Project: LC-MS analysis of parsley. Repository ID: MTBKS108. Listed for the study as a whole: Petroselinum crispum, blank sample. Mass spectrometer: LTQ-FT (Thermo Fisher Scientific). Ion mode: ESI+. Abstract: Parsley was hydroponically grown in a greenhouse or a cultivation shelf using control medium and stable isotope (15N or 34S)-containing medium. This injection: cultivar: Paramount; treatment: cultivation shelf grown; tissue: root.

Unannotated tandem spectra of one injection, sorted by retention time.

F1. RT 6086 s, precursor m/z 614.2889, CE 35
[372.349,15.2%]
[403.241,21.1%]
[415.420,15.9%]
[425.171,18.8%]
[443.407,15.9%]
[458.450,19.6%]
[553.467,39.4%]
[555.365,45.5%]
[567.762,36.3%]
[569.201,25.7%]
[585.631,15.9%]
[595.493,100.0%]
[596.591,83.6%]
[597.636,32.2%]

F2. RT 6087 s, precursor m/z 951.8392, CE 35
[431.141,33.7%]
[447.245,15.6%]
[449.234,19.6%]
[487.508,13.3%]
[566.532,11.1%]
[697.598,15.7%]
[701.746,21.7%]
[762.601,13.5%]
[763.544,28.5%]
[917.470,15.6%]
[933.820,28.5%]
[935.435,48.1%]
[936.083,100.0%]
[951.838,28.1%]

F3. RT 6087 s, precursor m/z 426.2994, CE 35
[285.248,7.8%]
[297.178,14.4%]
[327.203,7.5%]
[337.121,7.6%]
[365.374,19.9%]
[366.374,14.4%]
[368.292,7.5%]
[381.250,8.9%]
[391.359,41.0%]
[397.214,18.9%]
[398.442,12.5%]
[407.340,64.6%]
[408.418,100.0%]
[409.240,18.2%]

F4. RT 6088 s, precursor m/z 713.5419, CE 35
[383.420,3.4%]
[385.350,21.0%]
[401.463,9.3%]
[484.538,3.4%]
[498.599,4.7%]
[512.521,4.3%]
[575.555,5.1%]
[582.663,7.6%]
[584.734,13.1%]
[585.698,4.4%]
[613.583,100.0%]
[614.623,29.5%]
[629.571,21.2%]
[630.719,5.8%]

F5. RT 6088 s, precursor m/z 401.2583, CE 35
[130.055,49.9%]
[151.061,12.3%]
[186.106,10.9%]
[261.209,18.7%]
[263.243,14.1%]
[272.234,46.3%]
[275.271,15.1%]
[284.287,19.3%]
[289.226,19.0%]
[301.125,100.0%]
[302.201,17.1%]
[303.230,46.4%]
[317.231,14.2%]
[383.389,17.4%]

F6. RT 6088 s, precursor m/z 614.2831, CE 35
[283.329,19.5%]
[307.376,15.1%]
[393.225,13.3%]
[395.325,16.0%]
[415.105,13.5%]
[496.364,13.1%]
[551.605,13.6%]
[553.137,31.3%]
[567.543,15.3%]
[579.618,12.2%]
[582.618,12.2%]
[595.430,100.0%]
[596.729,46.5%]
[597.510,14.8%]

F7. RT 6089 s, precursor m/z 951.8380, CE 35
[431.232,43.8%]
[449.264,22.7%]
[487.265,8.0%]
[697.454,12.1%]
[701.297,13.7%]
[761.981,11.7%]
[762.957,8.5%]
[763.906,18.4%]
[769.847,7.4%]
[876.866,8.3%]
[933.284,24.5%]
[934.062,12.2%]
[934.956,33.5%]
[935.931,100.0%]

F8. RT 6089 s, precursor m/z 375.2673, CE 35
[211.131,64.9%]
[221.214,24.5%]
[225.237,17.6%]
[233.210,14.5%]
[235.271,28.9%]
[237.184,22.2%]
[249.166,34.5%]
[251.232,16.6%]
[259.179,18.2%]
[263.238,100.0%]
[277.259,41.8%]
[291.242,23.6%]
[347.353,74.1%]
[357.338,96.9%]

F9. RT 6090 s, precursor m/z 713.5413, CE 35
[385.352,17.8%]
[401.326,8.4%]
[484.462,4.3%]
[566.690,3.1%]
[575.674,3.4%]
[582.611,5.6%]
[583.631,3.1%]
[584.633,12.9%]
[585.660,5.0%]
[596.643,3.3%]
[613.578,100.0%]
[614.601,28.7%]
[629.549,18.1%]
[630.569,7.7%]

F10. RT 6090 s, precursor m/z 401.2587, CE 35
[129.991,48.6%]
[151.009,13.1%]
[186.004,13.4%]
[261.158,20.9%]
[263.249,13.5%]
[270.286,10.5%]
[272.183,37.3%]
[284.231,20.3%]
[289.151,15.6%]
[301.203,100.0%]
[302.221,13.4%]
[303.211,38.0%]
[317.215,12.7%]
[383.328,15.0%]

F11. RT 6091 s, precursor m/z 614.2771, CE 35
[307.378,14.9%]
[311.057,11.4%]
[497.604,12.0%]
[511.729,15.6%]
[553.475,25.0%]
[554.700,14.5%]
[555.487,14.1%]
[556.603,11.8%]
[567.650,30.3%]
[568.518,19.6%]
[569.482,13.5%]
[581.417,11.9%]
[595.456,100.0%]
[596.441,51.9%]

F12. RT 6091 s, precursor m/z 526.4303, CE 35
[315.914,11.6%]
[328.136,11.7%]
[371.377,34.3%]
[373.358,11.9%]
[386.245,11.7%]
[401.430,24.8%]
[442.529,13.9%]
[469.560,16.7%]
[480.408,19.3%]
[484.743,11.8%]
[497.698,15.5%]
[498.487,24.6%]
[508.285,100.0%]
[509.469,14.4%]

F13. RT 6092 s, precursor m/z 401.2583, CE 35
[129.943,51.9%]
[151.046,14.6%]
[185.986,11.8%]
[261.169,19.3%]
[263.233,16.4%]
[270.257,11.1%]
[272.208,47.8%]
[275.204,12.3%]
[289.189,15.2%]
[301.157,100.0%]
[302.175,18.8%]
[303.188,43.5%]
[317.316,17.4%]
[383.414,20.0%]

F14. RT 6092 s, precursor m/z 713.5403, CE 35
[343.387,22.5%]
[385.343,17.9%]
[584.672,10.1%]
[585.644,14.3%]
[586.646,13.1%]
[613.885,22.4%]
[614.624,100.0%]
[615.703,43.6%]
[630.635,21.0%]
[683.655,27.2%]
[696.568,11.7%]
[697.587,31.9%]
[698.656,49.3%]
[700.648,62.0%]

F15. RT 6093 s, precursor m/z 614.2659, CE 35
[307.324,22.8%]
[433.305,11.7%]
[459.541,11.4%]
[499.479,13.5%]
[525.650,11.6%]
[536.844,11.6%]
[539.236,12.5%]
[543.657,10.3%]
[555.146,12.2%]
[567.599,20.8%]
[585.678,12.1%]
[595.514,100.0%]
[596.511,43.5%]
[597.515,29.1%]

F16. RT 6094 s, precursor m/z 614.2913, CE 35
[307.300,12.9%]
[365.335,13.5%]
[415.415,10.4%]
[425.504,9.4%]
[497.147,13.3%]
[525.359,10.0%]
[539.055,10.9%]
[555.720,10.5%]
[567.187,13.1%]
[567.936,10.1%]
[582.729,10.6%]
[585.465,15.4%]
[595.530,100.0%]
[596.521,28.8%]

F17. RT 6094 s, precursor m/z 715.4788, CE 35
[343.423,17.2%]
[386.444,30.2%]
[585.809,18.0%]
[601.541,17.6%]
[613.534,17.9%]
[614.637,100.0%]
[615.586,53.9%]
[630.544,20.9%]
[631.580,14.8%]
[666.678,16.7%]
[683.472,38.0%]
[697.596,48.0%]
[698.695,75.8%]
[700.565,64.0%]

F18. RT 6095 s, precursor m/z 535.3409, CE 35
[244.858,18.8%]
[331.098,18.6%]
[340.335,12.5%]
[383.032,23.1%]
[409.479,28.3%]
[447.347,26.3%]
[473.456,19.4%]
[476.474,20.2%]
[477.462,21.3%]
[491.567,35.6%]
[499.543,21.6%]
[505.078,16.2%]
[516.529,46.4%]
[517.478,100.0%]

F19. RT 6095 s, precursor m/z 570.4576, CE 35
[333.107,10.6%]
[371.336,30.5%]
[409.338,7.5%]
[418.351,8.0%]
[467.949,8.1%]
[481.891,5.5%]
[511.388,6.7%]
[512.414,9.3%]
[524.369,15.5%]
[526.057,6.1%]
[538.189,5.8%]
[551.670,100.0%]
[552.749,55.2%]
[553.433,20.6%]

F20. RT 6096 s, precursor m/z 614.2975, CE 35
[361.284,14.9%]
[369.179,18.8%]
[407.066,16.5%]
[487.209,21.9%]
[511.329,15.6%]
[534.356,17.2%]
[555.602,26.8%]
[567.507,19.6%]
[568.630,21.2%]
[578.550,16.4%]
[581.570,25.4%]
[595.532,100.0%]
[596.476,59.2%]
[597.295,20.6%]

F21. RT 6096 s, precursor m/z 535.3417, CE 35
[341.397,26.7%]
[365.409,14.3%]
[381.190,33.2%]
[407.198,16.3%]
[409.014,18.5%]
[461.222,21.8%]
[475.710,22.6%]
[477.705,15.8%]
[489.553,34.4%]
[499.781,15.9%]
[506.652,18.0%]
[516.481,64.4%]
[517.513,100.0%]
[519.147,16.4%]

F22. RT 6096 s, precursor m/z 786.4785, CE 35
[364.410,20.1%]
[431.101,21.3%]
[487.536,37.0%]
[519.532,23.4%]
[544.393,20.0%]
[615.750,23.1%]
[670.126,23.2%]
[681.235,23.3%]
[726.786,20.5%]
[727.814,32.7%]
[729.318,25.9%]
[740.782,35.2%]
[767.723,100.0%]
[768.854,75.9%]

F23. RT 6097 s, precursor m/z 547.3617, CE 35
[296.298,28.5%]
[389.428,13.2%]
[417.456,12.8%]
[485.468,27.8%]
[487.530,14.6%]
[488.536,13.2%]
[489.510,36.9%]
[500.709,12.7%]
[515.182,12.5%]
[517.428,18.6%]
[518.501,22.7%]
[519.610,21.5%]
[528.811,41.7%]
[529.615,100.0%]

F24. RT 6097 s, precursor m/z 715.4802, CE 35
[343.281,40.6%]
[583.642,22.2%]
[600.667,13.5%]
[614.016,37.0%]
[614.628,71.0%]
[615.517,50.5%]
[630.106,14.7%]
[630.748,18.6%]
[631.633,12.9%]
[666.604,18.7%]
[683.565,38.2%]
[697.560,92.3%]
[698.639,76.4%]
[700.614,100.0%]

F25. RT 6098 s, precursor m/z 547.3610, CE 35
[296.304,19.1%]
[401.450,13.6%]
[473.391,13.2%]
[475.219,14.9%]
[487.288,17.7%]
[491.481,20.1%]
[501.468,14.2%]
[511.407,12.3%]
[515.621,12.6%]
[517.407,15.2%]
[518.678,21.3%]
[528.439,38.8%]
[529.409,100.0%]
[530.453,15.2%]

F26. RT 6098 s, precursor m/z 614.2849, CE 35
[307.356,52.8%]
[455.270,14.2%]
[469.378,17.4%]
[525.508,15.6%]
[539.139,17.9%]
[553.347,39.2%]
[554.810,19.5%]
[555.526,34.7%]
[567.501,41.9%]
[578.281,23.0%]
[581.754,18.4%]
[595.465,100.0%]
[596.199,33.2%]
[597.451,28.7%]

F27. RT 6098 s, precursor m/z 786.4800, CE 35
[241.123,22.9%]
[398.349,22.5%]
[486.236,29.8%]
[512.337,31.2%]
[543.453,32.7%]
[713.847,40.1%]
[718.918,48.8%]
[723.180,52.1%]
[728.010,37.0%]
[739.845,34.1%]
[742.628,28.5%]
[767.588,100.0%]
[768.623,62.7%]
[769.568,44.4%]

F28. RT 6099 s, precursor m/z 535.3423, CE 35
[220.858,16.3%]
[331.372,14.1%]
[333.313,14.9%]
[341.339,18.7%]
[365.245,22.1%]
[372.678,15.3%]
[475.392,23.4%]
[477.467,23.8%]
[479.070,16.4%]
[488.795,14.9%]
[506.600,17.7%]
[507.614,32.1%]
[516.490,64.8%]
[517.542,100.0%]

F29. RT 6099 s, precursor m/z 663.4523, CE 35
[495.415,7.7%]
[497.887,13.6%]
[498.520,3.9%]
[506.926,4.4%]
[550.640,3.1%]
[551.316,41.7%]
[607.349,100.0%]
[644.605,5.6%]
[645.575,9.6%]

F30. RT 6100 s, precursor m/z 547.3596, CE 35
[285.324,16.7%]
[379.370,17.6%]
[387.349,15.4%]
[401.478,13.7%]
[403.052,17.4%]
[459.412,18.5%]
[487.466,20.3%]
[504.470,15.8%]
[517.408,13.9%]
[518.463,50.3%]
[519.624,16.5%]
[528.469,56.0%]
[529.490,100.0%]
[530.550,14.9%]

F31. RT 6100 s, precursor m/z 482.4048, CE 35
[152.151,4.2%]
[281.710,4.4%]
[283.149,75.4%]
[302.742,4.3%]
[320.301,6.1%]
[353.193,5.0%]
[424.338,7.1%]
[436.438,4.9%]
[441.982,5.3%]
[450.417,5.3%]
[454.449,15.4%]
[463.529,15.3%]
[464.462,57.6%]
[465.304,100.0%]

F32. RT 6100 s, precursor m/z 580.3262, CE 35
[287.150,10.5%]
[373.322,11.7%]
[405.309,17.2%]
[466.893,10.2%]
[519.579,16.3%]
[523.159,18.6%]
[534.476,14.1%]
[543.657,20.8%]
[547.602,10.9%]
[548.552,13.9%]
[560.944,26.4%]
[561.581,100.0%]
[562.521,31.7%]
[563.295,13.3%]

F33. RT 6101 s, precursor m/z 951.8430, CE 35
[431.193,29.9%]
[697.500,14.7%]
[701.495,39.1%]
[765.704,9.0%]
[785.660,9.7%]
[891.123,9.0%]
[891.906,17.6%]
[907.631,17.7%]
[921.834,16.0%]
[932.952,32.0%]
[933.849,50.0%]
[934.937,31.1%]
[935.884,100.0%]
[951.849,19.7%]

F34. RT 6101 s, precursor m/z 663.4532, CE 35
[465.377,4.3%]
[495.416,6.2%]
[497.887,25.0%]
[551.409,76.8%]
[603.090,4.1%]
[607.382,100.0%]
[644.822,4.9%]
[645.524,8.5%]

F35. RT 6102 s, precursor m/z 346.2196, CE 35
[165.984,14.1%]
[186.018,32.5%]
[200.110,49.2%]
[206.084,15.3%]
[208.114,29.8%]
[214.163,25.1%]
[234.015,15.4%]
[246.110,100.0%]
[247.107,29.2%]
[248.082,43.5%]
[256.198,15.3%]
[262.141,20.8%]
[285.298,17.7%]
[298.291,98.3%]

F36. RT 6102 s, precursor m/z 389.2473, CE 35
[231.152,34.0%]
[235.183,25.7%]
[247.133,34.5%]
[249.149,86.0%]
[261.175,28.1%]
[275.273,38.3%]
[287.285,27.2%]
[300.318,40.7%]
[345.361,32.2%]
[346.333,100.0%]
[347.298,90.1%]
[359.300,58.4%]
[361.440,60.0%]
[371.375,56.3%]

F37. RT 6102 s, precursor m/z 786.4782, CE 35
[401.305,22.5%]
[455.390,18.0%]
[543.337,43.7%]
[611.783,15.1%]
[619.592,19.5%]
[628.755,17.5%]
[640.577,13.7%]
[686.515,15.8%]
[726.054,16.7%]
[728.783,15.0%]
[741.025,19.8%]
[767.626,100.0%]
[768.562,60.9%]
[770.034,13.8%]

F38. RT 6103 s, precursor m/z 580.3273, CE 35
[333.284,9.1%]
[405.443,8.6%]
[409.359,9.6%]
[450.356,9.6%]
[467.263,9.2%]
[479.117,13.1%]
[519.447,20.4%]
[521.475,16.5%]
[533.223,13.2%]
[535.378,18.1%]
[544.541,9.2%]
[547.629,19.0%]
[561.529,100.0%]
[562.551,36.3%]

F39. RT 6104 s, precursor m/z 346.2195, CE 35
[166.130,17.1%]
[172.065,15.6%]
[186.027,28.4%]
[200.100,51.5%]
[208.040,27.2%]
[214.143,28.2%]
[222.185,14.8%]
[234.192,14.1%]
[246.117,100.0%]
[247.094,20.6%]
[248.184,47.2%]
[262.195,15.9%]
[285.168,22.1%]
[298.267,93.8%]

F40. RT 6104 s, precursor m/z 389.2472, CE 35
[207.152,28.4%]
[235.176,28.2%]
[247.235,28.0%]
[249.236,80.4%]
[259.175,29.0%]
[261.294,40.2%]
[275.188,57.0%]
[287.117,44.5%]
[300.288,54.5%]
[331.283,29.9%]
[346.326,100.0%]
[347.386,79.5%]
[359.298,67.4%]
[371.351,67.9%]

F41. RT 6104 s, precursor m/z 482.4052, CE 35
[176.992,7.9%]
[256.106,3.1%]
[283.174,58.3%]
[393.410,3.1%]
[422.370,3.9%]
[424.370,6.5%]
[426.225,3.2%]
[433.184,4.3%]
[436.406,4.6%]
[446.547,5.1%]
[454.234,5.4%]
[464.465,39.3%]
[465.377,100.0%]
[473.350,3.3%]

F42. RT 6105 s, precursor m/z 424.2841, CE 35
[221.169,13.2%]
[249.171,41.4%]
[250.248,20.6%]
[281.301,56.5%]
[282.212,21.2%]
[297.345,12.9%]
[378.442,21.5%]
[391.300,48.3%]
[392.300,51.9%]
[395.341,30.1%]
[396.427,25.6%]
[405.328,59.6%]
[406.440,100.0%]
[407.339,34.8%]

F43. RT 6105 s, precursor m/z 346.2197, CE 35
[166.062,16.8%]
[186.039,30.0%]
[200.124,51.3%]
[206.148,13.2%]
[208.115,32.6%]
[214.246,23.7%]
[222.151,13.2%]
[234.078,15.1%]
[246.116,98.5%]
[247.229,24.4%]
[248.125,44.5%]
[262.271,17.9%]
[285.280,21.5%]
[298.284,100.0%]

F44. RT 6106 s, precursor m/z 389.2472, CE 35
[247.259,37.7%]
[249.194,82.5%]
[259.246,48.6%]
[261.136,38.8%]
[275.160,77.1%]
[287.306,55.3%]
[300.144,58.9%]
[343.291,37.9%]
[345.399,36.5%]
[346.317,100.0%]
[347.385,83.8%]
[359.321,94.3%]
[361.306,62.6%]
[371.345,60.4%]

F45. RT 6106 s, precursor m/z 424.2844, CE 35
[221.137,14.5%]
[249.101,71.2%]
[250.045,21.3%]
[263.269,26.6%]
[271.239,15.0%]
[281.250,84.8%]
[282.319,21.0%]
[391.273,93.3%]
[392.338,56.7%]
[395.349,46.8%]
[396.395,19.8%]
[405.400,100.0%]
[406.403,86.7%]
[407.380,28.7%]

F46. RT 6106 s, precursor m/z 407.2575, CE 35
[187.106,8.8%]
[225.175,9.3%]
[239.145,26.4%]
[277.312,9.5%]
[279.286,16.1%]
[294.216,9.1%]
[295.194,16.1%]
[347.379,16.4%]
[361.351,43.9%]
[363.213,10.1%]
[371.219,11.8%]
[379.286,67.8%]
[388.304,8.8%]
[389.355,100.0%]

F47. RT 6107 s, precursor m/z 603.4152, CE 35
[345.331,7.0%]
[359.939,6.5%]
[374.323,7.8%]
[409.283,12.9%]
[425.417,6.9%]
[433.325,7.9%]
[451.374,13.1%]
[477.250,7.4%]
[484.361,7.5%]
[545.574,7.5%]
[567.550,9.4%]
[571.062,8.0%]
[584.481,15.6%]
[585.589,100.0%]

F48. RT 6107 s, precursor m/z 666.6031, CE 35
[335.194,12.1%]
[479.410,18.2%]
[497.432,8.6%]
[526.532,9.0%]
[544.398,10.5%]
[553.256,11.7%]
[564.370,27.1%]
[575.654,9.2%]
[580.411,11.7%]
[610.358,37.4%]
[622.053,14.7%]
[622.981,15.3%]
[648.356,100.0%]
[649.530,58.2%]

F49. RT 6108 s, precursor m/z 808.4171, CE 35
[388.248,3.3%]
[463.451,3.3%]
[491.251,10.0%]
[501.217,4.2%]
[534.377,3.7%]
[548.434,4.2%]
[560.570,3.2%]
[566.438,100.0%]
[578.292,6.0%]
[705.264,3.4%]
[733.523,9.9%]
[789.937,4.1%]
[790.592,4.4%]

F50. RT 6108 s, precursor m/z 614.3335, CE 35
[441.377,11.0%]
[465.425,11.6%]
[487.273,15.5%]
[511.410,12.5%]
[539.622,11.4%]
[553.591,17.9%]
[555.250,15.8%]
[564.477,15.1%]
[567.555,25.6%]
[577.303,24.0%]
[585.535,18.0%]
[595.579,100.0%]
[596.520,48.7%]
[597.526,14.2%]

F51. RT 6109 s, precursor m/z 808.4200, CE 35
[388.258,5.4%]
[431.450,3.8%]
[491.449,12.7%]
[501.479,4.1%]
[534.357,3.1%]
[548.343,6.8%]
[566.352,100.0%]
[578.475,4.5%]
[630.374,3.1%]
[733.513,8.5%]
[790.568,5.6%]

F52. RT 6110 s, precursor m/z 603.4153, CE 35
[407.352,8.0%]
[410.398,11.2%]
[449.409,10.0%]
[451.506,13.2%]
[484.408,10.3%]
[501.552,8.2%]
[543.722,9.9%]
[545.589,25.0%]
[557.598,8.1%]
[567.405,9.4%]
[568.575,8.7%]
[571.466,7.9%]
[584.414,45.7%]
[585.488,100.0%]

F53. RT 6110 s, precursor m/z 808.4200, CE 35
[388.388,3.7%]
[491.300,8.9%]
[548.435,4.4%]
[549.346,3.0%]
[566.393,100.0%]
[567.409,18.9%]
[578.356,4.6%]
[733.479,6.0%]
[790.522,4.3%]

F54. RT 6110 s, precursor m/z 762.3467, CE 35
[340.027,9.4%]
[421.410,12.6%]
[448.496,11.5%]
[507.473,12.3%]
[512.478,10.8%]
[518.547,12.3%]
[573.281,9.8%]
[603.293,10.8%]
[687.626,26.0%]
[700.630,11.8%]
[716.537,11.2%]
[743.851,16.4%]
[744.951,100.0%]
[745.703,26.5%]

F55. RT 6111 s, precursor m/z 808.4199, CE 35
[388.363,3.5%]
[491.352,9.7%]
[534.475,3.1%]
[548.358,4.4%]
[566.374,100.0%]
[578.463,3.8%]
[733.509,7.4%]
[790.512,4.5%]

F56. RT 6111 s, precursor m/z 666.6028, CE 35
[234.837,26.8%]
[372.225,27.2%]
[437.349,14.8%]
[457.432,15.2%]
[554.238,15.3%]
[592.437,11.6%]
[606.475,19.0%]
[607.369,12.6%]
[610.515,22.1%]
[621.619,13.4%]
[627.886,16.4%]
[647.757,24.6%]
[648.700,100.0%]
[649.651,41.9%]

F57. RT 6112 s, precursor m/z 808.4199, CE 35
[388.301,3.7%]
[431.399,3.2%]
[491.341,9.5%]
[501.455,3.1%]
[548.415,5.6%]
[566.370,100.0%]
[567.357,22.0%]
[578.309,4.0%]
[733.493,6.8%]
[790.506,3.6%]

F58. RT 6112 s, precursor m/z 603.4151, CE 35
[344.268,6.6%]
[345.422,13.1%]
[373.980,7.2%]
[409.306,14.7%]
[433.475,6.3%]
[451.410,7.3%]
[469.554,6.4%]
[474.308,7.2%]
[543.567,6.7%]
[545.544,13.5%]
[557.556,8.6%]
[571.525,7.1%]
[584.429,41.3%]
[585.519,100.0%]

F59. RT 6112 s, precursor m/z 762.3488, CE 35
[396.198,25.8%]
[409.087,35.2%]
[507.534,26.8%]
[509.041,31.7%]
[561.508,28.7%]
[644.058,28.9%]
[660.245,26.0%]
[661.363,42.2%]
[703.789,31.9%]
[717.775,25.6%]
[729.979,28.4%]
[743.642,69.9%]
[744.737,100.0%]
[745.723,52.1%]

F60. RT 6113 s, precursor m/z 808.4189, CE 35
[388.386,3.7%]
[431.387,3.2%]
[491.274,9.3%]
[501.473,3.2%]
[548.373,4.8%]
[566.366,100.0%]
[567.372,22.8%]
[578.319,3.9%]
[630.382,3.2%]
[733.468,8.1%]
[790.492,4.5%]
